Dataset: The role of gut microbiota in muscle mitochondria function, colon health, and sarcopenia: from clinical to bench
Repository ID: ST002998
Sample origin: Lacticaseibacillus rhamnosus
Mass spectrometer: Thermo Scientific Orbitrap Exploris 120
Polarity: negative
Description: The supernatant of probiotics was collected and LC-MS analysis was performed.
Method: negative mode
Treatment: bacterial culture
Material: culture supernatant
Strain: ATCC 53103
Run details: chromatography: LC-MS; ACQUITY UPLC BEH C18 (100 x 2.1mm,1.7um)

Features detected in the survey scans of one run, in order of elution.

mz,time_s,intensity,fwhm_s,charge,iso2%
284.3,330,4.3e4,12,-,-
228.1,330,1.1e4,20,-,-
396.1,330,1.1e4,10,-,-
299.3,330,1.1e4,12,-,-
279.2,330,8.4e3,11,-,-
474.8,330,8.3e3,6,-,-
305.0,331,2.9e4,10,-,-
304.1,332,1.3e4,17,-,-
270.2,332,1.1e4,10,-,-
630.9,332,5.9e3,10,-,-
319.1,333,1.7e4,5,-,-
175.1,333,1.3e4,5,-,-
237.0,333,5.3e4,8,-,-
210.1,333,2.4e4,6,-,-
240.1,333,1.5e4,8,-,-
240.9,334,2.1e4,29,-,-
72.0,334,1.9e4,9,-,-
374.1,334,1.8e4,21,-,-
287.1,334,6.3e3,4,-,-
657.9,334,5.2e3,7,-,-
522.9,335,3.6e4,28,-,-
106.0,336,9.9e4,8,-,-
127.0,336,3.0e4,11,-,-
365.1,336,6.9e3,11,-,-
293.2,336,1.1e5,19,-,-
280.1,336,3.0e4,8,-,-
539.9,336,1.1e4,23,-,-
298.2,336,1.1e4,13,-,-
418.9,337,9.5e4,32,-,-
396.1,337,1.1e4,8,-,-
403.9,337,8.0e3,4,-,-
427.0,337,6.4e3,7,-,-
283.3,338,1.9e5,11,-,-
389.3,338,2.1e4,30,-,-
560.8,338,7.6e3,6,-,-
938.8,338,7.6e3,6,-,-
281.2,339,5.5e4,12,-,-
329.0,339,2.7e4,34,-,-
604.9,339,1.3e4,17,-,-
257.1,339,1.1e4,8,-,-
267.1,339,7.0e3,5,-,-
600.9,339,6.7e3,16,-,-
620.9,339,6.5e3,10,-,-
624.9,339,5.5e3,5,-,-
238.1,339,2.2e4,24,-,-
439.9,339,1.7e4,11,-,-
622.8,339,1.5e4,17,-,-
408.1,339,1.1e4,19,-,-
290.1,339,1.1e4,13,-,-
499.9,339,7.2e3,12,-,-
584.4,339,5.7e3,6,-,-
738.8,339,5.4e3,8,-,-
325.2,340,1.5e4,6,-,-
279.2,340,1.3e4,14,-,-
523.9,340,1.2e4,20,-,-
521.9,340,1.0e4,21,-,-
423.9,340,9.7e3,5,-,-
537.9,340,7.3e3,5,-,-
420.9,341,1.8e4,25,-,-
586.9,341,7.1e3,15,-,-
542.8,341,7.1e3,18,-,-
501.9,341,6.7e3,12,-,-
648.9,341,5.3e3,11,-,-
235.2,342,1.0e4,17,-,-
545.9,342,9.5e3,7,1,-
390.3,342,8.1e3,15,-,-
251.1,342,4.9e3,6,-,-
440.9,342,5.9e4,28,-,-
297.2,342,4.3e4,6,1,16
641.1,342,3.1e4,5,-,-
240.1,342,1.5e4,5,-,-
540.8,342,1.4e4,8,-,-
584.9,342,8.7e3,18,-,-
685.8,342,8.7e3,8,-,-
582.8,342,7.2e3,11,-,-
621.8,342,6.6e3,9,-,-
615.4,342,6.1e3,8,-,-
385.0,342,5.4e3,5,-,-
406.0,342,5.4e3,8,-,-
627.8,342,5.2e3,6,-,-
481.9,342,5.1e3,5,-,-
788.8,343,6.8e3,5,-,-
464.9,343,5.8e3,8,-,-
916.8,343,4.8e3,8,-,-
598.9,344,4.2e3,4,-,-
683.1,345,1.3e4,15,-,-
444.9,345,1.1e4,25,-,-
583.8,345,9.0e3,6,-,-
486.9,345,5.9e3,18,-,-
765.8,345,5.4e3,7,-,-
80.0,346,2.8e4,10,-,-
668.8,346,7.1e3,5,-,-
560.8,346,6.7e3,7,-,-
603.9,346,4.5e3,5,-,-
283.3,346,2.0e5,6,-,-
240.1,346,1.5e4,6,-,-
325.2,346,1.2e4,5,-,-
457.9,346,7.0e3,12,-,-
562.9,346,6.9e3,14,-,-
566.8,346,6.1e3,18,-,-
641.1,347,3.2e4,3,-,-
620.9,347,7.1e3,5,-,-
254.1,347,6.9e3,15,-,-
401.9,347,5.8e3,6,-,-
297.2,348,3.7e4,3,-,-
242.2,348,7.4e3,4,-,-
299.3,348,7.3e3,10,-,-
279.2,348,6.0e3,4,-,-
498.9,348,4.6e3,5,-,-
283.3,349,2.0e5,8,-,-
402.9,349,8.8e3,9,-,-
312.9,349,7.2e3,8,-,-
70.0,349,4.3e3,5,-,-
327.2,350,3.9e4,5,-,-
269.2,350,3.4e4,8,-,-
372.2,350,7.4e3,6,-,-
643.8,350,4.7e3,10,-,-
433.9,350,4.1e3,6,-,-
297.2,351,3.7e4,5,-,-
485.9,351,7.1e3,8,-,-
308.2,352,1.8e4,5,-,-
503.9,352,8.3e3,6,-,-
290.0,352,7.4e3,7,-,-
325.2,353,9.7e3,4,-,-
304.0,353,8.5e3,9,-,-
537.9,353,4.8e3,8,-,-
425.0,353,4.4e3,3,-,-
701.6,353,9.8e3,8,-,-
458.9,353,6.6e3,6,-,-
463.9,353,4.5e3,5,-,-
239.1,355,2.0e4,5,-,-
298.2,355,8.5e3,8,-,-
684.1,355,6.3e3,9,-,-
502.9,355,5.1e3,8,-,-
461.9,356,9.7e3,15,-,-
313.0,356,8.4e3,9,-,-
398.1,356,6.8e3,8,-,-
377.1,356,5.5e3,11,-,-
256.2,356,6.4e4,19,-,-
214.1,356,7.9e3,8,-,-
332.9,357,1.2e4,8,-,-
